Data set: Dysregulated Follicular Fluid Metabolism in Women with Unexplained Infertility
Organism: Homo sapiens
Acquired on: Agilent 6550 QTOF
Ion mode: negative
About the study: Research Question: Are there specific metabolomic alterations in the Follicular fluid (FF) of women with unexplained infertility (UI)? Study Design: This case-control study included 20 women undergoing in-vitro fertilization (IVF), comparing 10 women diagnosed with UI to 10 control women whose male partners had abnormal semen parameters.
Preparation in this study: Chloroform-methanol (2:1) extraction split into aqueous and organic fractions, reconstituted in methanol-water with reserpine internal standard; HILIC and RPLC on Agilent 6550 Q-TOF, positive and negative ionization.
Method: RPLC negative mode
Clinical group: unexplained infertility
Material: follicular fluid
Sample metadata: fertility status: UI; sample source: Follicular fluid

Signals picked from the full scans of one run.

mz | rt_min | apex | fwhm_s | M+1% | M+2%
468.275 | 7.50 | 1.4e3 | 32 | - | -
304.983 | 7.56 | 3.9e3 | 106 | - | -
316.981 | 7.56 | 3.7e3 | 173 | - | -
388.989 | 7.56 | 3.1e3 | 115 | - | -
314.984 | 7.56 | 2.7e3 | 175 | - | -
166.989 | 7.56 | 2.0e3 | 126 | - | -
473.291 | 7.56 | 1.6e3 | 35 | - | -
566.211 | 7.56 | 1.5e3 | 23 | - | -
611.006 | 7.56 | 1.5e3 | 41 | - | -
479.327 | 7.56 | 1.3e3 | 50 | - | -
558.198 | 7.56 | 1.3e3 | 26 | - | -
166.920 | 7.56 | 1.3e3 | 219 | - | -
339.157 | 7.56 | 1.2e3 | 31 | - | -
606.241 | 7.56 | 1.2e3 | 28 | - | -
360.000 | 7.56 | 1.1e3 | 18 | - | -
429.254 | 7.62 | 5.4e3 | 47 | 34 | -
360.987 | 7.62 | 4.0e3 | 132 | 23 | -
376.988 | 7.62 | 3.2e3 | 177 | - | -
399.281 | 7.62 | 3.2e3 | 34 | 34 | -
364.987 | 7.62 | 3.1e3 | 141 | - | -
329.203 | 7.62 | 3.0e3 | 26 | - | -
511.002 | 7.62 | 3.0e3 | 60 | - | -
488.999 | 7.62 | 2.8e3 | 48 | - | -
527.003 | 7.62 | 2.6e3 | 65 | - | -
308.990 | 7.62 | 2.4e3 | 163 | - | -
471.292 | 7.62 | 2.2e3 | 67 | - | -
818.476 | 7.62 | 1.8e3 | 28 | 64 | -
224.991 | 7.62 | 1.8e3 | 134 | - | -
196.980 | 7.62 | 1.6e3 | 103 | - | -
341.171 | 7.62 | 1.6e3 | 38 | - | -
516.283 | 7.62 | 1.3e3 | 26 | - | -
164.992 | 7.62 | 1.3e3 | 28 | - | -
174.995 | 7.62 | 9.6e2 | 99 | - | -
417.290 | 7.69 | 4.0e3 | 31 | 27 | -
348.985 | 7.69 | 3.8e3 | 131 | - | -
414.989 | 7.69 | 3.4e3 | 160 | - | -
243.191 | 7.69 | 3.3e3 | 50 | - | -
317.205 | 7.69 | 3.2e3 | 41 | - | -
286.987 | 7.69 | 2.9e3 | 265 | - | -
272.989 | 7.69 | 2.5e3 | 119 | - | -
320.986 | 7.69 | 2.1e3 | 118 | - | -
500.247 | 7.69 | 1.8e3 | 23 | - | -
312.829 | 7.69 | 1.8e3 | 132 | - | -
130.989 | 7.69 | 1.8e3 | 167 | - | -
225.180 | 7.69 | 1.6e3 | 43 | - | -
411.175 | 7.69 | 1.3e3 | 36 | - | -
651.008 | 7.69 | 1.2e3 | 36 | - | -
291.190 | 7.69 | 1.2e3 | 31 | - | -
425.148 | 7.69 | 1.2e3 | 26 | - | -
410.159 | 7.69 | 1.1e3 | 23 | - | -
315.247 | 7.75 | 5.8e3 | 30 | 20 | -
380.987 | 7.75 | 4.9e3 | 124 | - | -
416.989 | 7.75 | 4.4e3 | 134 | - | -
336.986 | 7.75 | 3.8e3 | 176 | - | -
396.986 | 7.75 | 3.8e3 | 140 | - | -
468.999 | 7.75 | 3.3e3 | 87 | - | -
497.000 | 7.75 | 3.3e3 | 67 | - | -
384.988 | 7.75 | 3.2e3 | 161 | - | -
164.923 | 7.75 | 3.1e3 | 242 | - | -
370.987 | 7.75 | 2.8e3 | 115 | - | -
343.217 | 7.75 | 1.8e3 | 19 | - | -
162.995 | 7.75 | 1.7e3 | 177 | - | -
490.991 | 7.80 | 4.4e3 | 113 | - | -
453.140 | 7.80 | 4.3e3 | 42 | - | -
432.992 | 7.80 | 4.0e3 | 148 | - | -
340.985 | 7.80 | 3.6e3 | 124 | - | -
390.988 | 7.80 | 3.5e3 | 180 | - | -
310.832 | 7.80 | 3.4e3 | 135 | - | -
442.992 | 7.80 | 3.1e3 | 88 | - | -
231.873 | 7.80 | 2.8e3 | 174 | - | -
272.225 | 7.80 | 1.5e3 | 26 | - | -
291.155 | 7.80 | 1.3e3 | 37 | - | -
219.020 | 7.80 | 1.0e3 | 80 | - | -
413.261 | 7.88 | 5.7e3 | 39 | 41 | -
400.991 | 7.88 | 4.8e3 | 107 | - | -
455.152 | 7.88 | 4.7e3 | 50 | 26 | -
438.990 | 7.88 | 4.1e3 | 120 | - | -
406.988 | 7.88 | 4.1e3 | 124 | - | -
420.991 | 7.88 | 3.6e3 | 138 | - | -
426.988 | 7.88 | 3.4e3 | 143 | - | -
339.245 | 7.88 | 3.3e3 | 35 | - | -
457.251 | 7.88 | 2.9e3 | 46 | - | -
457.162 | 7.88 | 2.6e3 | 43 | - | -
277.138 | 7.88 | 2.4e3 | 50 | - | -
344.984 | 7.88 | 2.0e3 | 24 | - | -
274.987 | 7.88 | 1.7e3 | 202 | - | -
425.240 | 7.88 | 1.6e3 | 34 | - | -
568.269 | 7.88 | 1.6e3 | 22 | - | -
663.361 | 7.88 | 1.5e3 | 19 | - | -
210.992 | 7.88 | 1.2e3 | 36 | - | -
327.190 | 7.88 | 1.2e3 | 26 | - | -
627.363 | 7.88 | 1.1e3 | 19 | - | -
229.876 | 7.94 | 4.4e3 | 161 | - | -
386.986 | 7.94 | 4.1e3 | 113 | - | -
424.238 | 7.94 | 3.2e3 | 67 | - | -
463.251 | 7.94 | 2.5e3 | 59 | - | -
236.986 | 7.94 | 2.1e3 | 39 | - | -
308.834 | 7.94 | 2.0e3 | 132 | - | -
226.989 | 7.94 | 1.9e3 | 168 | - | -
371.215 | 7.94 | 1.6e3 | 35 | - | -
